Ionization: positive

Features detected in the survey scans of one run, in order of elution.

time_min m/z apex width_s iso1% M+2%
15.76 732.708 2.0e1 4 - -
15.76 110.015 1.9e1 10 - -
15.76 101.007 1.6e1 8 - -
15.76 105.954 1.1e1 5 - -
15.77 642.573 4.9e1 17 - -
15.77 656.596 4.7e1 16 - -
15.77 561.503 4.6e1 11 - -
15.77 645.588 4.3e1 4 - -
15.77 528.536 3.4e1 8 52 -
15.77 684.618 3.4e1 4 - -
15.78 558.486 4.1e1 8 - -
15.79 593.566 5.8e1 4 - -
15.79 512.508 5.7e1 10 - -
15.79 658.613 5.4e1 6 - -
15.79 621.592 5.1e1 4 - -
15.79 140.991 4.8e1 4 - -
15.79 541.531 4.0e1 6 - -
15.79 680.671 3.5e1 6 - -
15.80 591.559 5.4e1 5 - -
15.80 617.572 5.1e1 7 - -
15.80 678.660 4.8e1 3 - -
15.80 553.543 4.6e1 4 - -
15.80 598.617 3.3e1 6 - -
15.80 186.975 2.7e1 10 - -
15.80 145.951 2.6e1 8 - -
15.80 530.440 2.5e1 3 - -
15.80 142.989 2.0e1 5 - -
15.80 748.723 1.0e1 3 - -
15.80 646.617 6.7e1 5 - -
15.80 586.522 5.4e1 6 - -
15.80 672.621 5.2e1 20 - -
15.80 700.646 3.6e1 6 - -
15.80 143.066 3.5e1 28 - -
15.80 383.273 2.2e1 4 - -
15.80 341.260 1.6e1 9 - -
15.80 284.909 1.1e1 5 - -
15.81 551.520 6.7e1 7 - -
15.81 609.600 6.0e1 10 - -
15.81 660.620 5.3e1 5 - -
15.81 666.664 4.6e1 8 - -
15.81 523.499 4.2e1 9 - -
15.81 685.642 2.6e1 4 - -
15.81 706.721 2.6e1 4 - -
15.81 454.427 2.1e1 6 - -
15.81 711.641 1.8e1 5 - -
15.82 525.512 3.8e1 4 - -
15.82 466.411 2.2e1 3 - -
15.82 142.987 2.1e1 6 - -
15.82 306.886 1.6e1 8 - -
15.83 520.478 5.7e1 5 - -
15.83 605.570 5.5e1 9 - -
15.83 500.507 2.5e1 6 - -
15.83 110.017 2.1e1 5 - -
15.83 141.950 2.0e1 7 - -
15.83 744.707 2.0e1 4 - -
15.84 586.519 4.8e1 20 - -
15.84 518.452 3.2e1 7 - -
15.84 544.476 2.6e1 4 - -
15.84 720.714 2.4e1 6 - -
15.84 655.569 2.3e1 4 - -
15.85 567.543 5.7e1 5 - -
15.85 494.462 3.6e1 6 - -
15.85 158.961 3.2e1 11 - -
15.85 527.520 3.0e1 6 - -
15.85 665.631 2.6e1 4 - -
15.85 497.479 2.0e1 10 - -
15.86 499.510 1.8e1 4 - -
15.86 443.326 1.4e1 4 - -
15.86 628.566 5.2e1 24 - -
15.86 563.525 5.1e1 9 - -
15.86 659.625 3.2e1 4 - -
15.86 413.270 2.8e1 4 - -
15.86 597.600 2.8e1 5 - -
15.87 600.531 5.7e1 5 - -
15.87 688.650 5.0e1 21 - -
15.87 100.959 1.1e1 3 - -
15.88 607.574 5.7e1 6 - -
15.88 690.679 5.1e1 8 - -
15.88 518.462 3.7e1 6 - -
15.88 570.582 3.6e1 3 - -
15.88 643.570 3.3e1 4 - -
15.88 468.445 2.8e1 4 - -
15.88 627.537 2.7e1 11 - -
15.88 691.660 2.5e1 7 - -
15.88 507.464 2.1e1 3 - -
15.88 490.423 1.5e1 3 - -
15.89 676.661 6.8e1 16 - -
15.89 498.493 5.3e1 8 - -
15.89 103.955 2.4e1 26 - -
15.89 763.679 9.0e0 4 - -
15.90 565.539 6.8e1 38 - -
15.90 680.677 4.6e1 6 - -
15.90 651.651 4.3e1 5 - -
15.90 714.686 3.3e1 7 - -
15.90 146.977 3.1e1 6 - -
15.90 454.433 2.0e1 4 - -
15.91 506.454 4.6e1 10 - -
15.91 535.489 3.6e1 7 - -
15.91 514.514 3.1e1 7 - -
15.91 141.953 2.4e1 8 - -
15.91 531.437 2.1e1 3 - -
15.91 545.477 2.0e1 13 - -
15.91 579.556 6.6e1 7 - -
15.91 482.461 5.3e1 15 - -
15.91 649.625 4.1e1 6 - -
15.91 575.516 3.9e1 10 - -
15.91 718.694 3.6e1 5 - -
15.91 641.557 3.0e1 6 - -
15.91 613.538 2.0e1 6 - -
15.92 583.595 3.9e1 7 - -
15.92 684.621 3.4e1 4 - -
15.92 541.541 3.4e1 7 - -
15.92 677.670 3.2e1 6 - -
15.92 513.512 3.0e1 9 - -
15.93 591.547 5.5e1 16 - -
15.93 600.527 4.9e1 4 - -
15.93 584.583 4.3e1 4 - -
15.93 542.547 3.6e1 5 - -
15.93 110.014 2.3e1 19 - -
15.93 436.350 2.2e1 4 - -
15.93 442.423 1.0e1 5 - -
15.94 688.660 5.1e1 11 - -
15.94 597.588 3.4e1 3 - -
15.94 527.534 2.7e1 4 - -
15.94 504.443 2.5e1 4 - -
15.94 533.471 2.1e1 6 - -
15.94 129.987 2.0e1 9 - -
15.94 136.018 1.9e1 13 - -
15.94 710.627 1.8e1 5 - -
15.94 115.959 1.3e1 5 - -
15.95 567.548 6.3e1 10 - -
15.95 549.510 4.4e1 10 - -
15.95 645.596 3.5e1 2 - -
15.95 700.658 3.4e1 7 - -
15.95 471.317 2.3e1 6 - -
15.95 655.645 1.9e1 5 - -
15.96 551.521 5.0e1 11 - -
15.96 492.442 3.1e1 9 - -
15.96 484.472 3.0e1 5 - -
15.96 485.342 2.7e1 5 - -
15.96 507.450 2.4e1 5 - -
15.97 658.608 5.3e1 3 - -
15.97 532.478 4.5e1 10 - -
15.97 686.633 3.8e1 7 - -
15.97 744.724 3.1e1 3 - -
15.97 587.508 3.1e1 6 - -
15.97 504.433 2.8e1 3 - -
15.97 591.556 6.0e1 6 - -
15.97 605.561 5.3e1 7 - -
15.97 141.981 3.6e1 4 - -
15.97 629.569 3.3e1 7 - -
15.97 716.690 3.1e1 15 - -
15.97 519.461 1.7e1 4 - -
15.98 690.675 4.6e1 9 - -
15.98 597.609 3.8e1 7 - -
15.98 547.487 3.2e1 10 - -
15.99 595.584 6.6e1 11 - -
15.99 676.652 6.3e1 5 - -
15.99 661.629 3.8e1 6 - -
15.99 528.530 3.7e1 8 - -
15.99 558.488 3.5e1 4 - -
15.99 643.579 2.6e1 4 - -
15.99 186.974 2.1e1 6 - -
15.99 685.424 1.4e1 3 - -
15.99 529.525 1.3e1 6 - -
16.00 511.497 2.9e1 8 - -
16.00 509.486 2.4e1 5 - -
16.00 715.683 1.5e1 3 - -
16.00 454.433 1.4e1 3 - -
16.01 628.575 4.8e1 6 - -
16.01 537.510 4.6e1 9 - -
16.01 686.644 4.5e1 8 - -
16.01 732.729 3.0e1 4 - -
16.01 523.482 2.9e1 3 - -
16.01 726.674 2.7e1 4 - -
16.01 485.480 1.3e1 5 - -
16.01 752.689 1.2e1 7 - -
16.02 623.612 5.0e1 15 - -
16.02 589.529 4.6e1 4 - -
16.02 691.663 3.5e1 5 - -
16.02 470.459 2.2e1 6 - -
16.02 493.437 1.3e1 3 - -
16.02 621.590 5.4e1 7 - -
16.02 496.480 4.9e1 12 - -
16.02 555.550 4.2e1 5 - -
16.02 506.462 3.3e1 11 - -
16.02 186.139 1.3e1 9 - -
16.03 512.502 6.4e1 30 - -
16.03 577.540 6.2e1 26 - -
16.03 579.547 5.9e1 6 - -
16.03 397.285 4.3e1 11 - -
16.03 677.656 3.9e1 6 - -
16.03 728.687 3.6e1 5 - -
16.03 704.685 3.5e1 3 - -
16.03 495.464 1.9e1 8 - -
16.03 738.683 1.5e1 9 - -
16.04 644.594 6.6e1 17 66 -
16.04 146.977 3.9e1 10 - -
16.04 675.636 3.7e1 7 - -
16.04 182.956 2.9e1 6 - -
